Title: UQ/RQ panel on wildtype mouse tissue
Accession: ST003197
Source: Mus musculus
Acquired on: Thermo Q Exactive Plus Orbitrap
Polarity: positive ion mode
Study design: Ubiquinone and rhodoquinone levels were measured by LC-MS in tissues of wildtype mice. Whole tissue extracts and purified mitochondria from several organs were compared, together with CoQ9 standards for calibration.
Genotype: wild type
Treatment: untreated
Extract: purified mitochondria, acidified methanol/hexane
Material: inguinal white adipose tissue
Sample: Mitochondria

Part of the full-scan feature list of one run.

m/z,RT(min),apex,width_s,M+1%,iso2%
822.725,5.04,7.4e4,9,-,-
941.720,5.05,2.3e5,20,63,-
943.736,5.05,2.1e5,12,60,-
879.731,5.05,1.7e5,2,-,-
962.776,5.05,1.2e5,19,64,-
720.610,5.05,9.7e4,4,57,-
969.749,5.05,8.2e4,10,-,-
923.752,5.05,7.8e4,4,-,-
648.630,5.06,8.6e5,7,48,12
630.619,5.06,6.3e5,7,46,-
694.595,5.06,1.2e5,4,55,-
967.736,5.06,9.5e4,6,75,-
964.802,5.07,9.1e4,21,66,-
632.634,5.09,1.7e5,6,35,-
898.742,5.09,1.0e5,5,-,-
622.614,5.11,2.4e5,6,48,15
604.605,5.11,2.1e5,6,45,-
734.624,5.11,1.8e5,3,49,-
698.562,5.11,1.0e5,4,53,34
872.738,5.12,1.4e5,39,-,-
600.510,5.12,1.0e5,4,-,-
820.715,5.12,7.5e4,25,-,-
862.750,5.13,1.2e6,11,51,-
836.736,5.13,5.4e5,11,-,-
935.709,5.13,3.9e5,12,74,-
837.752,5.13,2.4e5,11,-,-
857.663,5.13,1.3e5,11,-,-
729.545,5.13,1.3e5,6,57,-
810.721,5.13,1.2e5,10,40,-
846.730,5.13,1.1e5,11,45,-
845.729,5.13,1.0e5,11,-,-
830.695,5.13,8.5e4,8,61,-
867.706,5.14,1.1e6,12,58,-
910.731,5.14,5.9e5,5,-,-
841.692,5.14,4.4e5,10,56,-
931.675,5.14,1.4e5,6,41,-
606.618,5.14,1.2e5,4,41,-
815.677,5.14,1.0e5,11,59,-
966.765,5.15,1.1e5,4,96,-
708.619,5.16,2.1e5,7,53,-
801.703,5.16,1.1e5,10,53,18
713.561,5.16,9.4e4,8,59,-
919.735,5.17,1.3e6,8,62,-
879.747,5.17,8.8e5,7,63,26
827.715,5.17,5.4e5,8,56,-
682.599,5.17,2.3e5,4,48,15
687.550,5.17,1.0e5,4,-,-
893.720,5.18,2.0e6,9,59,-
853.730,5.18,1.3e6,8,66,-
909.693,5.18,5.5e5,14,-,-
703.529,5.18,1.5e5,4,52,24
813.661,5.18,8.6e4,7,61,-
992.780,5.18,8.3e4,2,73,-
908.687,5.18,7.7e4,4,-,-
888.765,5.19,2.0e6,10,56,-
914.778,5.19,1.4e6,9,53,-
891.697,5.19,6.8e5,6,-,-
939.769,5.19,4.8e5,6,83,-
866.689,5.19,2.8e5,8,-,-
942.815,5.19,1.8e5,6,-,-
934.803,5.19,1.4e5,3,-,-
617.515,5.19,8.1e4,4,41,-
913.759,5.20,9.1e5,6,-,-
917.713,5.20,6.3e5,6,68,-
860.736,5.20,6.2e5,10,61,-
835.727,5.20,2.0e5,7,-,-
897.739,5.20,1.6e5,19,-,-
944.777,5.20,1.2e5,2,-,-
949.749,5.20,1.2e5,6,82,-
838.735,5.20,1.1e5,9,-,-
858.703,5.20,9.8e4,2,-,-
923.736,5.21,2.0e5,8,70,-
945.754,5.22,1.4e5,14,58,-
928.785,5.22,1.1e5,9,-,-
929.742,5.22,9.6e4,14,-,-
902.779,5.24,3.0e5,7,67,50
842.713,5.24,2.0e5,6,-,-
858.716,5.24,1.1e5,5,-,-
932.807,5.24,9.0e4,7,-,-
930.798,5.24,8.6e4,2,-,-
876.766,5.25,4.1e5,6,61,31
943.745,5.25,3.0e5,7,50,-
882.732,5.25,2.6e5,2,-,-
850.750,5.25,1.9e5,7,63,29
906.795,5.25,1.2e5,6,-,-
686.432,5.25,8.2e4,42,25,-
964.686,5.25,7.9e4,3,51,-
942.759,5.27,3.0e5,4,-,-
969.762,5.27,8.8e4,9,74,63
636.631,5.28,1.4e5,7,45,-
900.767,5.29,1.4e5,10,63,-
618.619,5.29,1.1e5,6,41,-
651.650,5.29,7.7e4,6,33,-
788.683,5.31,8.6e4,4,58,-
885.695,5.32,5.0e5,10,-,-
874.756,5.32,2.0e5,10,53,-
848.742,5.32,1.9e5,8,42,-
879.730,5.32,1.3e5,3,-,-
859.686,5.32,1.3e5,9,-,-
951.770,5.32,1.1e5,6,63,-
936.733,5.32,9.1e4,2,-,-
815.695,5.32,8.8e4,7,-,-
864.767,5.33,1.7e6,9,57,23
869.721,5.33,1.7e6,11,59,-
838.754,5.33,4.4e5,9,-,-
843.707,5.33,4.2e5,9,54,20
829.731,5.33,3.1e5,13,62,18
839.770,5.33,2.2e5,5,-,-
847.743,5.33,1.8e5,8,-,-
925.753,5.33,1.6e5,9,-,-
634.454,5.33,7.5e4,298,-,-
615.580,5.34,4.1e5,12,43,-
638.659,5.34,9.9e4,15,44,11
946.821,5.34,9.4e4,5,-,-
684.204,5.35,2.6e6,4,67,51
601.520,5.35,5.5e5,8,45,-
944.833,5.35,1.5e5,3,-,-
705.132,5.35,8.5e4,4,61,60
890.781,5.36,2.6e6,11,-,-
921.750,5.36,1.7e6,10,62,22
891.796,5.36,1.5e6,5,47,-
916.797,5.36,1.4e6,11,-,-
881.765,5.36,6.8e5,9,62,-
937.726,5.36,5.2e5,11,61,36
895.736,5.37,2.8e6,12,61,-
855.746,5.37,1.0e6,10,65,19
911.711,5.37,9.0e5,9,-,-
912.739,5.37,7.3e5,7,49,-
873.758,5.37,1.9e5,10,-,-
600.511,5.37,1.2e5,2,-,-
806.685,5.37,8.8e4,5,65,-
832.712,5.37,7.6e4,7,67,-
941.812,5.39,1.4e5,2,-,-
934.679,5.39,1.1e5,11,-,-
726.596,5.39,8.4e4,5,48,19
886.743,5.40,8.0e5,7,-,-
907.665,5.40,2.3e5,5,65,-
840.711,5.40,1.0e5,6,-,-
628.375,5.41,2.3e5,4,42,12
862.752,5.43,9.9e5,9,58,-
867.705,5.43,9.4e5,8,57,-
836.737,5.43,2.5e5,9,56,-
914.787,5.44,9.1e5,7,64,-
942.813,5.44,2.1e5,6,57,-
919.736,5.45,1.2e6,7,60,-
917.811,5.45,5.3e5,4,-,-
947.773,5.45,9.3e4,12,-,-
968.792,5.45,8.0e4,7,-,-
893.718,5.46,1.7e6,7,58,-
888.768,5.46,1.5e6,8,60,-
891.795,5.46,7.0e5,4,-,-
918.769,5.46,6.3e5,5,-,-
939.683,5.46,4.9e5,6,-,-
632.636,5.46,4.3e5,6,48,24
892.775,5.46,3.9e5,3,-,-
912.718,5.46,3.8e5,4,-,-
913.680,5.46,3.0e5,3,-,-
936.713,5.46,2.3e5,5,-,-
899.749,5.46,1.3e5,4,-,-
617.511,5.46,9.3e4,10,42,-
614.626,5.46,7.6e4,119,-,-
650.645,5.47,4.5e5,6,47,13
910.701,5.47,3.5e5,6,-,-
940.671,5.47,2.6e5,3,-,-
685.431,5.47,1.9e5,31,-,-
699.598,5.47,1.3e5,5,51,-
930.809,5.48,1.3e5,7,-,-
925.736,5.49,2.0e5,6,58,-
944.772,5.50,6.0e5,5,72,32
965.696,5.50,3.3e5,4,66,33
949.722,5.50,2.7e5,5,65,-
904.792,5.50,2.7e5,7,62,-
927.758,5.50,9.9e4,5,-,-
878.778,5.52,2.2e5,9,60,33
912.728,5.53,1.0e5,6,-,-
852.767,5.53,9.5e4,10,63,-
602.524,5.55,1.6e5,13,-,-
902.786,5.55,1.5e5,6,51,-
907.735,5.55,1.3e5,7,66,-
926.759,5.55,1.0e5,5,-,-
881.730,5.56,1.5e5,6,57,-
914.768,5.57,3.9e5,12,-,-
816.711,5.57,1.9e5,6,53,25
876.774,5.57,1.9e5,10,-,-
935.705,5.57,1.4e5,12,65,-
877.766,5.57,1.1e5,5,-,-
790.694,5.57,1.1e5,6,53,-
821.658,5.58,7.5e4,6,60,-
873.701,5.59,4.4e5,4,62,-
894.750,5.60,1.3e6,7,-,-
899.720,5.60,8.8e5,5,62,23
868.738,5.60,7.0e5,11,-,-
847.678,5.60,1.5e5,6,61,-
764.679,5.60,7.8e4,6,51,-
915.671,5.61,7.0e5,3,-,-
842.723,5.61,3.1e5,8,64,-
889.669,5.61,3.1e5,6,66,-
909.693,5.61,2.1e5,2,-,-
863.630,5.61,1.7e5,4,-,-
871.738,5.62,9.9e5,11,61,-
850.759,5.62,9.5e4,11,-,-
849.765,5.62,8.6e4,10,-,-
927.756,5.62,8.5e4,4,-,-
865.648,5.62,7.5e4,6,-,-
603.532,5.64,4.1e5,13,40,10
939.741,5.64,3.0e5,10,63,-
887.711,5.64,2.5e5,11,-,-
923.767,5.65,1.0e6,14,62,26
883.791,5.65,2.1e5,7,61,-
834.721,5.65,9.5e4,6,57,-
902.785,5.65,7.7e4,10,-,-
897.752,5.66,1.6e6,12,59,-
892.800,5.66,1.2e6,12,-,-
893.791,5.66,6.0e5,8,-,-
919.799,5.66,3.3e5,3,-,-
866.785,5.67,7.6e5,9,-,-
918.817,5.67,6.9e5,12,-,-
913.726,5.67,4.2e5,12,-,-
867.801,5.67,4.0e5,6,-,-
857.765,5.67,2.3e5,9,64,20
875.776,5.67,1.1e5,9,-,-
915.695,5.69,2.5e5,4,-,-
909.684,5.69,1.6e5,7,59,-
916.814,5.71,5.4e5,7,64,-
944.840,5.71,1.5e5,9,-,-
893.730,5.72,4.3e5,4,-,-
889.780,5.72,1.7e5,11,-,-
845.729,5.72,9.5e4,12,-,-
890.788,5.74,8.8e5,10,58,-
692.695,5.74,8.0e4,7,50,21
921.759,5.76,9.9e5,13,55,-
864.770,5.76,4.2e5,9,52,-
895.740,5.77,1.3e6,11,55,-
912.720,5.77,1.8e5,10,-,-
885.703,5.77,1.2e5,12,-,-
893.794,5.78,1.6e5,6,-,-
949.791,5.78,1.0e5,15,-,-
899.717,5.79,4.2e5,7,-,-
915.679,5.80,3.6e5,8,-,-
937.746,5.80,1.8e5,6,-,-
886.714,5.81,7.4e4,6,-,-
914.735,5.82,8.8e4,9,-,-
946.787,5.83,5.9e5,6,69,31
941.698,5.83,5.1e5,10,64,-
967.713,5.83,4.3e5,5,64,34
906.817,5.83,1.0e5,10,-,-
920.769,5.84,7.3e5,12,-,-
951.741,5.84,5.4e5,6,65,30
925.728,5.85,6.5e5,9,68,29
943.697,5.86,1.6e5,9,-,-
870.755,5.91,1.2e6,10,62,-
865.664,5.91,3.4e5,9,-,-
896.769,5.92,1.5e6,9,-,-
844.740,5.92,5.6e5,9,59,22
873.770,5.92,9.2e4,14,-,-
849.694,5.93,4.1e5,9,59,19
818.723,5.93,2.2e5,6,55,26
839.650,5.94,1.5e5,8,55,29
823.680,5.94,1.5e5,7,61,20
901.726,5.95,1.5e6,8,62,22
917.696,5.95,1.0e6,9,64,29
866.668,5.95,2.1e5,10,50,-
900.778,5.95,1.7e5,14,-,-
920.684,5.95,1.0e5,4,-,-
916.809,5.95,7.8e4,7,-,-
911.708,5.96,1.0e5,12,-,-
813.634,5.96,7.6e4,6,64,-
797.667,5.96,7.4e4,7,56,19
792.714,5.97,9.3e4,6,64,27
758.222,5.99,1.2e6,7,75,62
875.710,5.99,1.1e6,10,60,20
891.679,5.99,8.2e5,10,58,31
894.667,5.99,9.3e4,2,-,-
933.672,6.01,8.1e4,15,-,-
918.827,6.08,1.2e5,4,53,-
923.783,6.09,5.3e5,15,52,-
921.746,6.09,1.1e5,6,-,-
939.744,6.09,1.0e5,17,65,77
685.429,6.09,9.9e4,14,-,-
915.713,6.09,8.0e4,15,-,-
920.853,6.10,1.2e5,6,-,-
922.787,6.12,4.7e5,17,-,-
943.714,6.12,4.3e5,15,63,-
892.828,6.13,1.4e5,6,-,-
879.684,6.16,1.4e5,7,63,-
889.725,6.16,1.2e5,8,-,-
905.698,6.16,1.1e5,7,68,-
907.669,6.16,7.4e4,28,-,-
858.760,6.17,1.7e5,7,59,27
884.781,6.17,1.4e5,7,60,-
863.715,6.17,1.3e5,7,60,-
919.692,6.21,1.6e5,4,-,-
640.590,6.23,1.8e5,32,43,7
610.583,6.23,9.2e4,7,-,-
953.757,6.25,3.1e5,6,70,26
948.805,6.25,2.4e5,7,69,36
969.728,6.25,1.9e5,7,69,39
927.741,6.26,4.9e5,17,66,25
903.741,6.31,1.1e6,11,64,21
898.786,6.33,1.6e6,7,65,27
919.715,6.33,1.3e6,7,63,32
601.522,6.33,1.9e5,6,44,-
872.771,6.36,1.8e6,10,60,23
846.756,6.37,7.7e5,9,58,21
877.726,6.39,1.4e6,12,60,18
893.700,6.39,1.3e6,11,60,30
851.711,6.39,5.1e5,11,58,18
867.685,6.39,4.9e5,11,58,27
841.670,6.39,1.6e5,9,57,28
820.739,6.40,2.3e5,9,58,21
825.697,6.42,1.8e5,8,55,-
685.412,6.42,8.0e4,7,-,-
935.695,6.47,8.2e4,24,63,-
668.620,6.52,2.3e5,39,46,12
610.584,6.52,8.0e4,18,-,-
955.773,6.54,1.0e5,10,63,29
950.825,6.54,8.3e4,7,84,-
945.730,6.55,1.7e5,13,67,-
697.655,6.55,7.6e4,37,-,-
971.743,6.55,7.6e4,12,62,36
929.758,6.57,2.6e5,12,63,24
924.806,6.57,2.4e5,9,69,-
886.792,6.63,2.1e5,8,64,35
917.717,6.63,8.7e4,5,-,-
685.423,6.63,8.1e4,4,-,-
891.739,6.64,2.7e5,9,62,-
881.697,6.64,2.5e5,6,62,39
907.710,6.64,2.2e5,7,64,-
867.698,6.64,1.2e5,9,51,-
909.694,6.64,1.1e5,22,46,-
865.727,6.65,3.0e5,6,62,-
860.772,6.65,2.6e5,7,58,25
855.683,6.65,8.7e4,7,-,-
839.715,6.68,1.1e5,7,59,-
834.755,6.69,1.1e5,6,62,-
696.651,6.72,1.7e5,25,-,-
638.607,6.72,1.6e5,25,49,-
610.573,6.72,7.4e4,8,-,-
931.776,6.78,8.1e4,7,70,-
905.758,6.79,1.1e6,9,63,20
900.802,6.81,1.3e6,7,63,27
921.731,6.81,9.7e5,7,62,29
601.523,6.82,1.9e5,9,49,-
874.787,6.86,1.5e6,9,62,22
895.716,6.87,1.0e6,12,64,29
877.806,6.89,7.9e4,9,-,-
879.748,6.90,1.2e6,13,60,20
832.241,6.90,4.3e5,9,81,71
848.771,6.92,5.3e5,11,57,20
869.701,6.94,4.2e5,11,58,27
822.758,6.95,8.7e4,9,58,-
853.727,6.96,6.6e5,10,59,19
827.713,6.97,1.2e5,9,58,16
843.690,7.00,7.5e4,10,65,30
666.641,7.02,1.6e5,14,-,-
685.433,7.06,7.9e4,22,46,-
920.724,7.15,7.4e4,18,-,-
909.719,7.17,1.6e5,11,69,56
888.804,7.18,1.3e5,9,64,-
893.750,7.19,2.5e5,6,63,-
867.741,7.19,1.7e5,9,60,-
862.787,7.20,9.8e4,9,61,-
883.707,7.23,1.0e5,9,64,-
909.794,7.41,1.6e5,10,-,-
933.800,7.41,1.4e5,6,68,-
907.776,7.42,8.0e5,11,64,-
923.748,7.42,6.3e5,12,60,27
902.819,7.42,4.9e5,10,61,26
949.767,7.42,8.5e4,9,79,-
876.803,7.47,5.6e5,10,59,22
882.763,7.47,5.2e5,12,-,-
897.732,7.49,6.6e5,11,61,27
881.760,7.50,8.3e5,12,-,-
883.776,7.50,1.6e5,12,24,-
855.745,7.57,2.9e5,11,62,20
871.718,7.57,2.3e5,12,57,21
850.789,7.57,1.7e5,12,56,-
668.621,7.86,7.6e4,124,46,-
681.486,7.91,7.5e4,131,-,-
911.709,7.92,8.4e4,40,63,-
909.687,8.02,8.3e4,32,-,-
906.261,8.18,2.0e5,14,90,-
909.261,8.18,9.2e4,14,-,-
908.260,8.19,1.6e5,14,-,-
909.809,8.30,1.8e5,10,66,-
925.766,8.30,2.1e5,8,64,30
904.841,8.30,1.1e5,12,58,-
893.703,9.48,1.8e5,64,61,-
896.724,9.48,1.0e5,94,-,-
917.702,9.48,9.1e4,129,57,-
909.692,9.48,8.9e4,73,-,-
867.690,9.48,8.5e4,15,-,-
685.436,9.48,8.4e4,124,-,-
891.687,9.48,7.7e4,28,62,-
615.577,9.69,9.7e4,124,-,-
928.776,9.75,7.9e4,6,-,-
